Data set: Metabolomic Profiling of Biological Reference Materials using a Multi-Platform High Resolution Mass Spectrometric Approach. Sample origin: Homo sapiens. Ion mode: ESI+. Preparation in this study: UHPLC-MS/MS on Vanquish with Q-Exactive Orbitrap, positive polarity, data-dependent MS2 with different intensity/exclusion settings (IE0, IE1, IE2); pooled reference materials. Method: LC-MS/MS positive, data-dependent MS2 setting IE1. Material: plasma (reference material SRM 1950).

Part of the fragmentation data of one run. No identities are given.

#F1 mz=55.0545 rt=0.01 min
50.0155 1, 51.0233 1, 53.0026 19, 53.0389 37, 55.0546 100

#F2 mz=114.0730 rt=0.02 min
55.9346 1, 72.0808 3, 72.9371 100, 73.0468 4, 86.0712 4, 90.9477 61, 91.0573 17, 104.0818 1, 108.9583 15

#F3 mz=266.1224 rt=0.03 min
51.9610 3, 74.0514 3, 92.0593 3, 116.9660 4, 128.8946 3, 142.9819 12, 150.0758 3, 156.9976 43, 159.0137 4, 181.0339 4, 185.0286 9, 187.0443 4, 197.0290 13, 199.0444 58, 201.0596 5, 241.0911 100, 243.1067 43, 266.1242 12

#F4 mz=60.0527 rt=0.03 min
54.0059 1, 58.0778 1, 60.0527 100

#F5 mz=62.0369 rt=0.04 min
52.6405 3, 58.4116 3, 59.4827 3, 59.5214 6, 60.2539 3, 62.0369 100

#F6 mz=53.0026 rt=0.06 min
50.0155 1, 51.0233 3, 53.0026 100

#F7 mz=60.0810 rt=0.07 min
60.0446 100, 60.0527 85, 60.0810 56

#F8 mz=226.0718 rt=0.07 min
51.9351 3, 61.0503 3, 76.0934 3, 111.9178 3, 116.9662 8, 118.9622 11, 119.8935 4, 141.9779 100, 158.9940 12, 159.9884 8, 184.0252 10, 192.9464 4, 198.8787 3, 201.0415 7, 203.0553 3

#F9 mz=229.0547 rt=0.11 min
79.0331 5, 116.9662 16, 144.9611 100, 187.0078 26

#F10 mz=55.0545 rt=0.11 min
51.0233 2, 53.0025 16, 53.0137 3, 53.0389 37, 55.0546 100

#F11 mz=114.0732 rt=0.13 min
55.9347 1, 72.0808 4, 72.9372 100, 73.0468 4, 86.0712 4, 90.9477 62, 91.0574 17, 104.0816 1, 108.9583 16

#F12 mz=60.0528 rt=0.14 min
58.9506 1, 59.9304 1, 59.9613 1, 60.0447 100, 60.0528 72, 60.0810 47

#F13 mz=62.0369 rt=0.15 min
59.5213 7, 62.0369 100

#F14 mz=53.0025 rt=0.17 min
50.0154 1, 51.0233 3, 53.0026 100

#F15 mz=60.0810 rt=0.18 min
50.9048 1, 52.9555 2, 54.0058 3, 60.0810 100

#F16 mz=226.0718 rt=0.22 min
64.0343 3, 104.0745 3, 116.9665 8, 118.9624 9, 141.9779 100, 143.1260 4, 158.9943 12, 159.9885 6, 161.0100 5, 184.0246 16, 195.7917 4, 201.0417 13

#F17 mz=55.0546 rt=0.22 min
51.0233 2, 53.0026 17, 53.0390 40, 55.0546 100

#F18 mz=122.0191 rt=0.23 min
62.9293 16, 71.9606 2, 78.9969 3, 79.0542 14, 97.0077 19, 98.9416 2, 99.0033 5, 105.0336 25, 109.0257 2, 116.9664 3, 122.0193 100

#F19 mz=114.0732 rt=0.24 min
55.9347 1, 72.0809 4, 72.9372 100, 73.0468 3, 86.0713 4, 90.9477 64, 91.0574 17, 104.0820 1, 108.9583 16

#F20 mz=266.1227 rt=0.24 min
116.9662 5, 142.9819 9, 156.9977 33, 159.0127 5, 185.0284 9, 197.0287 17, 199.0443 56, 201.0604 7, 241.0912 100, 241.1154 6, 243.1071 53, 266.1230 10

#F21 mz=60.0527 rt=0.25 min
52.8930 1, 54.0060 2, 56.0202 1, 60.0528 100

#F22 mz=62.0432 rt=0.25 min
51.8545 2, 59.5214 5, 62.0433 100

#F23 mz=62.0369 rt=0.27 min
56.5400 3, 58.9981 3, 59.5213 7, 62.0370 100

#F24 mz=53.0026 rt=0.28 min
50.0156 1, 51.0233 3, 53.0026 100

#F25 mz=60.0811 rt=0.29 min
54.0059 2, 60.0810 100

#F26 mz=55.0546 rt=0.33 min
51.0233 2, 53.0026 15, 53.0389 36, 55.0546 100

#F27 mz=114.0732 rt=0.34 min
55.9346 1, 72.0808 4, 72.9371 100, 73.0468 3, 86.0712 4, 90.9476 63, 91.0573 16, 108.9582 17

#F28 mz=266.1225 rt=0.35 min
131.1194 4, 142.9819 9, 156.9975 33, 159.0135 4, 159.9302 3, 168.8686 4, 179.1174 4, 185.0287 8, 197.0289 16, 199.0442 48, 241.0912 100, 242.0102 4, 243.1068 49, 266.1233 8

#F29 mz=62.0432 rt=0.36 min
59.5215 3, 62.0432 100

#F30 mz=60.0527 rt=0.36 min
54.0058 1, 55.9084 1, 60.0527 100

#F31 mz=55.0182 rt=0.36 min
51.0233 4, 53.0026 38, 53.0390 100, 55.0181 13

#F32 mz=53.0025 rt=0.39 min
50.0155 1, 51.0233 3, 53.0026 100

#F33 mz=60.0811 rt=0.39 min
54.0059 2, 60.0810 100

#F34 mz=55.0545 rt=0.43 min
51.0232 1, 53.0025 14, 53.0389 35, 55.0545 100

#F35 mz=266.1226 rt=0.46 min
58.9432 3, 62.9435 4, 116.9659 4, 138.9843 4, 142.9822 9, 156.9974 31, 159.0131 7, 182.0417 4, 185.0289 10, 197.0295 18, 199.0441 60, 201.0602 5, 241.0910 100, 243.1073 47, 266.1229 14

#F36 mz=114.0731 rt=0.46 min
55.9346 2, 72.0808 4, 72.9371 100, 73.0467 4, 86.0712 3, 90.9476 63, 91.0573 16, 104.0818 1, 108.9582 17

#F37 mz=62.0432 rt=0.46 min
59.5213 5, 60.2157 2, 62.0432 100

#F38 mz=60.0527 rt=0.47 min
59.9303 1, 59.9612 1, 60.0446 100, 60.0527 71, 60.0810 51

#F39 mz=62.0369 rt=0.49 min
59.5213 8, 59.6762 2, 62.0369 100

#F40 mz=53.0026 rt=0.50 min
50.0155 1, 51.0233 2, 53.0026 100
